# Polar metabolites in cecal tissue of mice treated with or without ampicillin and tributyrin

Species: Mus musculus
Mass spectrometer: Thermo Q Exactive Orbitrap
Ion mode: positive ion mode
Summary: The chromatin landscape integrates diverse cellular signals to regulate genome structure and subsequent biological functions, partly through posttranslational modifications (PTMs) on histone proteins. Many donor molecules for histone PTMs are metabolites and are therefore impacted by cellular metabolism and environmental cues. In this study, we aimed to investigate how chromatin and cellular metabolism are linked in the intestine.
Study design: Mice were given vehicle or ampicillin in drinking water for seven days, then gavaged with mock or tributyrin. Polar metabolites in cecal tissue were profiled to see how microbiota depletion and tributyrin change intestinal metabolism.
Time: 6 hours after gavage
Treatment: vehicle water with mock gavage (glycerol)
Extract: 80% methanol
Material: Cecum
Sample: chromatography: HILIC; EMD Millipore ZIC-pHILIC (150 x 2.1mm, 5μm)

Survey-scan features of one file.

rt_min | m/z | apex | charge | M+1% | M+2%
4.84 | 353.232 | 8.4e4 | - | - | -
4.84 | 392.315 | 8.3e4 | - | - | -
4.84 | 206.129 | 7.8e4 | - | - | -
4.84 | 386.290 | 7.6e4 | - | - | -
4.84 | 355.263 | 7.6e4 | - | - | -
4.84 | 97.076 | 7.4e4 | - | - | -
4.84 | 414.321 | 7.2e4 | - | - | -
4.84 | 335.221 | 6.9e4 | - | - | -
4.84 | 311.222 | 6.6e4 | - | - | -
4.84 | 329.232 | 6.0e4 | - | - | -
4.84 | 347.243 | 5.9e4 | - | - | -
4.84 | 205.097 | 5.7e4 | - | - | -
4.84 | 318.137 | 5.5e4 | - | - | -
4.85 | 872.599 | 7.0e5 | 1 | 57 | -
4.85 | 830.591 | 6.6e5 | - | - | -
4.85 | 480.278 | 6.6e5 | 1 | 40 | -
4.85 | 452.277 | 6.6e5 | 1 | 29 | -
4.85 | 533.325 | 6.3e5 | 1 | 30 | -
4.85 | 554.346 | 4.1e5 | 1 | 48 | -
4.85 | 516.299 | 3.9e5 | 1 | 25 | -
4.85 | 694.464 | 3.6e5 | 1 | 53 | -
4.85 | 552.329 | 3.1e5 | - | - | -
4.85 | 652.418 | 2.8e5 | - | - | -
4.85 | 598.262 | 2.3e5 | - | - | -
4.85 | 753.448 | 1.9e5 | - | - | -
4.85 | 476.276 | 1.8e5 | - | - | -
4.85 | 624.386 | 1.8e5 | - | - | -
4.85 | 680.448 | 1.5e5 | - | - | -
4.85 | 816.596 | 1.5e5 | - | - | -
4.85 | 489.321 | 1.5e5 | - | - | -
4.85 | 651.301 | 1.3e5 | - | - | -
4.85 | 462.267 | 8.5e4 | - | - | -
4.87 | 330.264 | 3.3e5 | 1 | 20 | -
4.87 | 127.086 | 2.3e5 | - | - | -
4.87 | 332.331 | 1.1e5 | - | - | -
4.87 | 388.306 | 8.8e4 | - | - | -
4.87 | 302.232 | 7.3e4 | - | - | -
4.87 | 290.142 | 7.2e4 | - | - | -
4.88 | 638.402 | 3.8e5 | - | - | -
4.88 | 610.372 | 2.7e5 | - | - | -
4.88 | 799.570 | 2.5e5 | 1 | 34 | -
4.88 | 654.378 | 2.1e5 | - | - | -
4.88 | 839.561 | 1.9e5 | - | - | -
4.88 | 762.529 | 1.6e5 | - | - | -
4.88 | 810.526 | 1.3e5 | - | - | -
4.88 | 769.556 | 1.2e5 | - | - | -
4.88 | 770.566 | 1.2e5 | - | - | -
4.88 | 664.418 | 1.1e5 | - | - | -
4.88 | 604.538 | 9.6e4 | - | - | -
4.90 | 182.049 | 3.0e5 | - | - | -
4.90 | 125.071 | 2.9e5 | - | - | -
4.90 | 198.149 | 2.8e5 | 1 | 13 | -
4.90 | 170.092 | 2.0e5 | - | - | -
4.90 | 196.076 | 8.8e4 | - | - | -
4.90 | 204.069 | 6.3e4 | - | - | -
4.90 | 304.300 | 6.2e4 | - | - | -
4.90 | 58.065 | 6.2e4 | - | - | -
4.90 | 284.331 | 6.0e4 | - | - | -
4.91 | 813.546 | 5.1e5 | - | - | -
4.91 | 840.573 | 3.0e5 | 1 | 49 | -
4.91 | 751.546 | 1.5e5 | - | - | -
4.91 | 815.560 | 1.5e5 | - | - | -
4.91 | 735.572 | 1.4e5 | - | - | -
4.91 | 747.608 | 1.3e5 | - | - | -
4.91 | 650.405 | 1.1e5 | - | - | -
4.91 | 651.535 | 9.8e4 | - | - | -
4.91 | 796.584 | 8.5e4 | - | - | -
4.91 | 570.282 | 7.4e4 | - | - | -
4.91 | 773.623 | 7.4e4 | - | - | -
4.91 | 860.534 | 6.6e4 | - | - | -
4.91 | 470.131 | 5.6e4 | - | - | -
4.93 | 325.129 | 3.5e5 | - | - | -
4.93 | 216.159 | 2.8e5 | 1 | 12 | -
4.93 | 220.118 | 2.7e5 | 1 | 10 | -
4.93 | 309.099 | 1.7e5 | - | - | -
4.93 | 250.128 | 9.7e4 | - | - | -
4.93 | 204.087 | 6.5e4 | - | - | -
4.94 | 563.405 | 2.8e5 | 1 | 37 | -
4.94 | 763.593 | 1.6e5 | - | - | -
4.94 | 582.343 | 1.3e5 | - | - | -
4.94 | 635.390 | 1.2e5 | - | - | -
4.94 | 563.265 | 1.2e5 | - | - | -
4.94 | 731.541 | 1.0e5 | - | - | -
4.94 | 753.561 | 1.0e5 | 1 | 55 | -
4.94 | 701.558 | 1.0e5 | - | - | -
4.94 | 562.428 | 8.8e4 | - | - | -
4.94 | 520.508 | 6.6e4 | - | - | -
4.96 | 126.055 | 3.7e5 | - | - | -
4.96 | 248.114 | 3.7e5 | 1 | 12 | -
4.96 | 127.050 | 3.3e5 | - | - | -
4.96 | 202.107 | 2.9e5 | 1 | 10 | -
4.96 | 204.123 | 1.8e5 | - | - | -
4.96 | 187.096 | 1.5e5 | - | - | -
4.96 | 72.975 | 7.9e4 | - | - | -
4.96 | 272.060 | 7.6e4 | - | - | -
4.96 | 162.058 | 6.5e4 | - | - | -
4.96 | 149.071 | 6.2e4 | - | - | -
4.97 | 506.348 | 2.4e5 | 1 | 27 | -
4.97 | 584.360 | 2.3e5 | 1 | 35 | -
4.97 | 534.380 | 1.8e5 | 1 | 33 | -
4.97 | 796.618 | 1.3e5 | - | - | -
4.97 | 790.619 | 1.0e5 | - | - | -
4.97 | 505.353 | 7.9e4 | - | - | -
4.97 | 740.522 | 7.3e4 | - | - | -
4.97 | 608.464 | 6.5e4 | - | - | -
4.99 | 109.032 | 3.6e5 | - | - | -
4.99 | 235.119 | 8.0e4 | - | - | -
4.99 | 87.055 | 6.8e4 | - | - | -
5.00 | 654.331 | 1.7e5 | - | - | -
5.00 | 743.577 | 9.2e4 | - | - | -
5.03 | 706.537 | 1.0e5 | - | - | -
5.03 | 754.537 | 8.1e4 | - | - | -
5.03 | 775.602 | 7.9e4 | - | - | -
5.03 | 722.511 | 7.5e4 | - | - | -
5.06 | 288.192 | 6.0e4 | - | - | -
5.06 | 789.618 | 3.8e5 | - | - | -
5.09 | 176.092 | 3.2e5 | - | - | -
5.09 | 106.086 | 2.7e5 | - | - | -
5.09 | 288.217 | 1.9e5 | 1 | 16 | -
5.09 | 158.081 | 1.4e5 | - | - | -
5.09 | 655.335 | 6.1e4 | - | - | -
5.12 | 193.108 | 5.8e4 | - | - | -
5.12 | 115.086 | 5.6e4 | - | - | -
5.15 | 144.982 | 3.1e5 | - | - | -
5.18 | 198.087 | 1.1e5 | - | - | -
5.21 | 132.077 | 7.4e4 | - | - | -
5.21 | 598.365 | 2.4e5 | 1 | 26 | -
5.21 | 797.623 | 5.8e4 | - | - | -
5.28 | 830.569 | 1.1e5 | - | - | -
5.33 | 102.055 | 7.7e4 | - | - | -
5.33 | 242.113 | 7.0e4 | - | - | -
5.34 | 764.522 | 9.3e4 | - | - | -
5.34 | 510.340 | 9.0e4 | 1 | 43 | -
5.34 | 663.453 | 7.5e4 | - | - | -
5.39 | 346.259 | 1.8e5 | 1 | 26 | -
5.39 | 329.232 | 1.8e5 | 1 | 20 | -
5.39 | 407.279 | 8.3e4 | - | - | -
5.39 | 311.221 | 7.8e4 | - | - | -
5.39 | 120.055 | 6.7e4 | - | - | -
5.40 | 771.608 | 1.0e5 | - | - | -
5.40 | 839.632 | 8.4e4 | - | - | -
5.40 | 577.384 | 7.1e4 | - | - | -
5.42 | 424.305 | 2.2e5 | - | - | -
5.43 | 832.584 | 1.9e5 | 1 | 54 | -
5.43 | 792.589 | 1.6e5 | 1 | 52 | -
5.43 | 470.264 | 1.1e5 | 1 | 35 | -
5.46 | 623.317 | 1.2e5 | 1 | 35 | -
5.46 | 774.541 | 8.6e4 | - | - | -
5.46 | 475.325 | 5.5e4 | - | - | -
5.46 | 728.557 | 5.5e4 | - | - | -
5.46 | 764.557 | 5.5e4 | - | - | -
5.48 | 245.138 | 3.1e5 | 1 | 11 | -
5.48 | 280.175 | 1.7e5 | 1 | 11 | -
5.48 | 389.268 | 5.9e4 | - | - | -
5.48 | 425.309 | 5.9e4 | - | - | -
5.49 | 601.334 | 6.8e5 | 1 | 33 | -
5.49 | 581.308 | 2.2e5 | - | - | -
5.49 | 585.330 | 6.6e4 | - | - | -
5.49 | 638.333 | 6.5e4 | - | - | -
5.51 | 151.061 | 2.1e5 | - | - | -
5.51 | 118.122 | 1.8e5 | - | - | -
5.51 | 263.149 | 8.9e4 | - | - | -
5.51 | 142.097 | 7.3e4 | - | - | -
5.51 | 227.128 | 6.6e4 | - | - | -
5.51 | 313.176 | 6.0e4 | - | - | -
5.51 | 140.071 | 5.9e4 | - | - | -
5.52 | 603.292 | 2.9e5 | 1 | 35 | -
5.52 | 621.303 | 2.9e5 | 1 | 38 | -
5.52 | 838.630 | 1.8e5 | - | - | -
5.52 | 450.270 | 1.4e5 | 1 | 25 | -
5.52 | 468.248 | 1.3e5 | - | - | -
5.52 | 811.667 | 1.0e5 | - | - | -
5.52 | 802.590 | 7.1e4 | - | - | -
5.52 | 548.298 | 6.9e4 | - | - | -
5.52 | 718.537 | 6.5e4 | - | - | -
5.54 | 72.975 | 7.4e4 | - | - | -
5.54 | 202.053 | 5.6e4 | - | - | -
5.55 | 599.319 | 1.9e5 | 1 | 33 | -
5.55 | 813.681 | 1.1e5 | - | - | -
5.55 | 546.282 | 1.0e5 | - | - | -
5.55 | 776.557 | 7.4e4 | 1 | 69 | -
5.55 | 582.312 | 7.0e4 | - | - | -
5.57 | 235.118 | 7.5e4 | - | - | -
5.57 | 190.053 | 6.4e4 | - | - | -
5.57 | 217.107 | 6.0e4 | - | - | -
5.58 | 726.540 | 1.0e5 | - | - | -
5.58 | 814.627 | 9.8e4 | - | - | -
5.58 | 580.296 | 7.9e4 | - | - | -
5.58 | 831.572 | 6.1e4 | - | - | -
5.58 | 634.540 | 6.0e4 | - | - | -
5.58 | 619.286 | 5.7e4 | - | - | -
5.60 | 208.097 | 6.0e4 | - | - | -
5.61 | 597.304 | 2.3e5 | 1 | 28 | -
5.61 | 837.618 | 1.4e5 | - | - | -
5.61 | 742.537 | 8.1e4 | - | - | -
5.61 | 469.295 | 6.5e4 | - | - | -
5.64 | 524.298 | 4.8e5 | 1 | 31 | -
5.64 | 579.292 | 2.5e5 | - | - | -
5.64 | 773.587 | 1.2e5 | - | - | -
5.64 | 633.356 | 6.7e4 | 1 | 41 | -
